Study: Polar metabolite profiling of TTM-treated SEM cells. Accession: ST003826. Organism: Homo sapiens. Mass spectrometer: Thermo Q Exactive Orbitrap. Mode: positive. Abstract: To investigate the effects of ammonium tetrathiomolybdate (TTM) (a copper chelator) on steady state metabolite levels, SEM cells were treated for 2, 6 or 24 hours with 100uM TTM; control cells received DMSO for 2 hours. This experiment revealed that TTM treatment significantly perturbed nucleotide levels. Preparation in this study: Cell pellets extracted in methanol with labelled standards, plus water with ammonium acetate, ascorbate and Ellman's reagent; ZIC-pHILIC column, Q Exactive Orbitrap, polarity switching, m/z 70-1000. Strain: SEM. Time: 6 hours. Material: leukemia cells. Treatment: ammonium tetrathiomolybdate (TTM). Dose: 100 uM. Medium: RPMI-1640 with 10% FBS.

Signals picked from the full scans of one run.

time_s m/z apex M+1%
6 128.144 3.6e5 -
7 124.112 1.6e5 -
8 126.128 3.6e5 -
9 138.128 9.9e4 -
29 207.018 1.5e5 -
65 199.181 4.5e5 -
66 367.095 1.4e5 -
82 884.546 7.5e5 -
82 84.507 7.0e5 -
82 943.422 6.0e5 91
82 577.520 4.8e5 -
83 732.342 9.8e5 -
83 762.530 9.4e5 67
83 887.566 8.6e5 39
83 902.577 8.5e5 55
83 814.562 8.0e5 42
83 629.552 7.8e5 49
83 812.546 7.7e5 44
83 885.548 7.4e5 54
83 603.536 6.2e5 54
83 605.552 6.1e5 53
83 625.520 5.3e5 -
83 816.576 4.9e5 49
83 930.428 4.9e5 62
83 918.373 4.3e5 64
83 536.167 4.2e5 -
83 930.608 3.6e5 63
83 865.581 3.3e5 60
83 959.400 3.3e5 -
83 928.593 3.2e5 -
83 339.290 3.2e5 -
83 774.543 3.0e5 -
83 863.566 2.9e5 -
83 868.652 2.8e5 -
83 864.576 2.7e5 -
83 932.623 2.3e5 -
84 385.274 8.8e5 -
84 721.508 8.8e5 -
84 695.360 8.6e5 37
84 902.396 6.6e5 66
84 925.273 4.8e5 -
84 436.343 4.6e5 -
84 743.543 4.0e5 -
84 449.338 3.9e5 -
84 719.347 3.7e5 -
84 676.303 3.4e5 -
84 885.369 3.3e5 74
84 682.364 3.0e5 -
84 892.657 2.6e5 -
84 596.574 2.4e5 -
84 738.507 2.0e5 -
85 882.605 8.7e5 45
85 674.288 7.8e5 37
85 740.524 5.9e5 58
85 664.462 5.3e5 -
85 610.185 5.2e5 47
85 926.270 4.9e5 -
85 822.637 4.5e5 61
85 924.273 4.2e5 -
85 496.422 3.5e5 -
85 761.517 3.0e5 -
85 125.000 3.0e5 -
85 428.276 2.8e5 -
85 864.627 2.5e5 -
85 351.244 2.4e5 -
85 691.314 2.2e5 -
85 92.507 2.2e5 -
85 728.606 2.1e5 -
86 771.610 8.7e5 -
86 764.523 8.5e5 38
86 384.773 8.5e5 -
86 850.252 8.3e5 77
86 758.223 8.1e5 53
86 702.541 7.0e5 -
86 84.284 6.5e5 -
86 520.510 6.2e5 37
86 89.842 6.2e5 -
86 742.576 6.1e5 50
86 878.571 5.8e5 -
86 628.539 5.8e5 -
86 663.455 5.7e5 -
86 797.589 5.7e5 -
86 680.481 5.4e5 53
86 852.554 5.4e5 -
86 223.064 5.3e5 -
86 577.386 5.1e5 -
86 654.334 5.0e5 -
86 438.380 4.8e5 -
86 463.132 4.4e5 -
86 764.560 4.3e5 -
86 297.083 4.3e5 -
86 729.592 4.1e5 -
86 842.666 4.0e5 62
86 92.509 3.6e5 -
86 889.580 3.6e5 -
86 847.672 3.5e5 -
86 89.841 3.5e5 -
86 728.523 3.4e5 -
86 600.470 3.4e5 -
86 556.443 3.4e5 -
86 89.618 3.0e5 -
86 92.733 2.8e5 -
86 818.571 2.7e5 -
86 87.174 2.6e5 -
86 89.617 2.0e5 -
88 860.617 1.0e6 46
88 719.543 1.0e6 -
88 87.624 1.0e6 -
88 726.544 1.0e6 42
88 814.688 9.5e5 -
88 720.553 9.5e5 41
88 742.539 8.1e5 -
88 78.175 8.0e5 -
88 820.621 7.9e5 55
88 81.393 7.9e5 -
88 84.619 7.5e5 -
88 690.543 7.1e5 46
88 716.524 7.0e5 -
88 778.539 7.0e5 60
88 87.510 6.7e5 -
88 754.538 6.7e5 67
88 81.506 6.3e5 -
88 689.559 6.2e5 -
88 526.433 6.0e5 -
88 90.066 5.9e5 -
88 256.851 5.9e5 51
88 561.391 5.4e5 48
88 828.554 5.4e5 -
88 84.397 5.3e5 -
88 87.176 4.8e5 -
88 512.417 4.5e5 -
88 841.653 4.5e5 -
88 87.735 4.4e5 -
88 445.121 3.9e5 -
88 78.286 3.7e5 -
88 81.505 3.6e5 -
88 824.618 3.6e5 63
88 389.113 3.4e5 -
88 89.954 3.3e5 -
88 86.952 3.3e5 -
88 717.593 3.2e5 -
88 452.396 3.1e5 -
88 90.178 3.0e5 -
88 692.523 3.0e5 -
88 87.621 3.0e5 -
88 614.485 2.9e5 -
88 738.544 2.8e5 -
88 593.381 2.8e5 -
88 90.065 2.8e5 -
88 364.343 2.5e5 -
88 591.405 2.5e5 -
88 82.955 2.4e5 -
88 700.527 2.3e5 -
88 86.951 2.3e5 -
88 540.449 2.2e5 -
88 89.952 2.1e5 -
88 84.732 2.0e5 -
88 78.503 1.8e5 -
88 82.728 1.7e5 -
89 793.559 9.4e5 -
89 457.305 9.2e5 -
89 678.508 7.6e5 37
89 728.559 5.3e5 -
89 866.638 4.4e5 -
89 811.670 4.4e5 -
89 820.585 4.2e5 74
89 620.438 3.6e5 -
89 532.386 3.4e5 -
89 380.338 3.4e5 -
89 658.513 2.8e5 -
89 480.158 2.7e5 -
89 312.327 2.5e5 -
89 369.352 2.4e5 -
89 82.952 2.2e5 -
90 424.364 5.4e5 -
90 482.406 5.3e5 -
90 818.605 4.2e5 -
90 394.353 3.3e5 -
90 650.440 2.9e5 -
90 817.626 2.8e5 -
90 408.369 2.7e5 -
90 733.345 2.7e5 -
90 444.333 2.6e5 -
90 87.734 2.4e5 -
90 533.352 1.9e5 -
90 546.380 1.9e5 -
91 840.650 8.6e5 -
91 692.559 6.0e5 45
91 760.513 5.2e5 -
91 721.593 5.2e5 -
91 468.390 5.2e5 -
91 822.601 4.2e5 71
91 488.360 3.9e5 -
91 570.459 3.6e5 -
91 576.412 3.3e5 -
91 785.654 2.6e5 -
91 90.290 2.2e5 -
91 78.285 2.2e5 -
91 752.520 2.2e5 -
91 82.955 2.0e5 -
